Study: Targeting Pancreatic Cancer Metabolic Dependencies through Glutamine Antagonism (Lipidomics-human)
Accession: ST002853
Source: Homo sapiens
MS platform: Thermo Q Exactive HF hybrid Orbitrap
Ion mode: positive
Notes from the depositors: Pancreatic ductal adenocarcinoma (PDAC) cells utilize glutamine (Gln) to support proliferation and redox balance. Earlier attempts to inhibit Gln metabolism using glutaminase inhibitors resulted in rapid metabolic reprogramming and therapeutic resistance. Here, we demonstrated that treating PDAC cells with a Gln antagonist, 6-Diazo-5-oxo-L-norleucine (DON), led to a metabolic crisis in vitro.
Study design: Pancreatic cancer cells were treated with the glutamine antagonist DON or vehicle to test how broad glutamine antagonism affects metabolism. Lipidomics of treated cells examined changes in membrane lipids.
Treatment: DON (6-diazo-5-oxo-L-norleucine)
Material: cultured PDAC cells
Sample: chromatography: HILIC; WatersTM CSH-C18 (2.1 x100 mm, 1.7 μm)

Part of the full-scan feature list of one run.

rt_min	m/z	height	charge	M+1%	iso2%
22.05	98.0097	2.5e4	-	-	-
22.05	139.0481	2.3e4	-	-	-
22.07	162.0090	5.7e4	-	-	-
22.09	199.0755	3.0e4	-	-	-
22.09	382.0411	2.6e4	1	27	-
22.09	226.9127	2.5e4	-	-	-
22.12	233.9150	6.6e4	-	-	-
22.12	235.9131	5.6e4	-	-	-
22.12	267.1428	3.8e4	-	-	-
22.12	121.5028	2.4e4	-	-	-
22.23	77.7582	2.2e4	-	-	-
22.35	77.7364	2.2e4	-	-	-
22.37	121.5033	2.6e4	-	-	-
22.37	77.7593	2.4e4	-	-	-
22.49	179.0355	3.2e4	-	-	-
22.49	203.2762	2.7e4	-	-	-
22.53	121.4590	2.5e4	-	-	-
22.58	204.9011	8.1e4	-	-	-
22.58	195.9262	2.4e4	-	-	-
22.60	296.8519	3.3e4	-	-	-
22.65	170.9256	1.6e5	-	-	-
22.65	121.4614	2.5e4	-	-	-
22.69	121.5062	2.5e4	-	-	-
22.76	212.0404	3.3e4	-	-	-
22.76	97.9748	2.6e4	-	-	-
22.76	121.5046	2.4e4	-	-	-
22.76	281.9209	2.3e4	-	-	-
22.86	121.4592	2.4e4	-	-	-
22.88	258.1197	3.8e4	-	-	-
22.95	158.1735	4.1e4	-	-	-
22.97	121.4605	2.6e4	-	-	-
23.02	125.9539	9.5e4	-	-	-
23.09	362.8232	2.5e4	-	-	-
23.11	382.3158	4.0e4	-	-	-
23.11	212.1516	3.4e4	-	-	-
23.20	116.0023	1.4e5	-	-	-
23.23	197.0172	2.6e4	-	-	-
23.27	123.9551	1.6e5	-	-	-
23.32	198.0012	3.2e4	-	-	-
23.39	121.5030	2.6e4	-	-	-
23.39	77.7598	2.2e4	-	-	-
23.46	102.0135	3.0e4	-	-	-
23.55	121.4598	2.7e4	-	-	-
23.57	98.0098	2.3e4	-	-	-
23.62	121.5043	2.6e4	-	-	-
23.69	121.5041	2.3e4	-	-	-
23.71	203.1715	3.2e4	-	-	-
23.71	343.8951	2.5e4	-	-	-
23.74	302.8687	9.5e4	-	-	-
23.76	77.7596	2.3e4	-	-	-
23.92	181.9391	2.4e4	-	-	-
23.97	121.4603	2.4e4	-	-	-
24.01	368.8402	4.4e4	-	-	-
24.04	121.5016	2.5e4	-	-	-
24.13	121.4587	2.6e4	-	-	-
24.15	119.0399	7.9e4	-	-	-
24.15	111.0921	6.3e4	-	-	-
24.15	212.1517	3.2e4	-	-	-
24.15	224.9146	2.6e4	-	-	-
24.15	145.0142	2.3e4	-	-	-
24.17	143.0110	2.6e4	-	-	-
24.27	342.8610	3.9e4	-	-	-
24.27	434.8117	3.7e4	-	-	-
24.29	77.7594	2.3e4	-	-	-
24.33	120.0239	6.9e4	-	-	-
24.38	121.5043	2.5e4	-	-	-
24.40	265.1447	9.3e4	-	-	-
24.40	116.0822	2.8e4	-	-	-
24.40	474.8042	2.3e4	-	-	-
24.45	493.8110	2.4e4	-	-	-
24.47	250.0509	1.7e5	1	4	-
24.47	128.9270	5.9e4	-	-	-
24.57	203.1718	3.1e4	-	-	-
24.57	121.5023	2.9e4	-	-	-
24.67	121.4576	7.8e4	-	-	-
24.67	77.7583	5.8e4	-	-	-
24.67	121.4789	5.7e4	-	-	-
24.67	77.7359	4.3e4	-	-	-
24.67	77.7671	4.3e4	-	-	-
24.67	121.4343	3.8e4	-	-	-
24.69	130.9667	3.7e4	-	-	-
24.69	77.7634	2.7e4	-	-	-
24.71	203.9557	1.3e5	-	-	-
24.71	77.7367	9.0e4	-	-	-
24.71	121.5243	4.6e4	-	-	-
24.71	77.7690	4.3e4	-	-	-
24.71	485.9238	4.1e4	-	-	-
24.71	164.9301	3.8e4	-	-	-
24.71	317.9964	2.3e4	-	-	-
24.74	234.9839	1.5e5	-	-	-
24.74	252.0250	1.1e5	-	-	-
24.74	77.7611	7.6e4	-	-	-
24.74	121.5267	6.5e4	-	-	-
24.74	84.9640	3.2e4	-	-	-
24.74	261.1207	2.9e4	-	-	-
24.74	160.1810	2.7e4	-	-	-
24.74	312.9069	2.6e4	-	-	-
24.77	132.1020	3.5e4	-	-	-
24.77	77.7334	2.7e4	-	-	-
24.77	77.7521	2.5e4	-	-	-
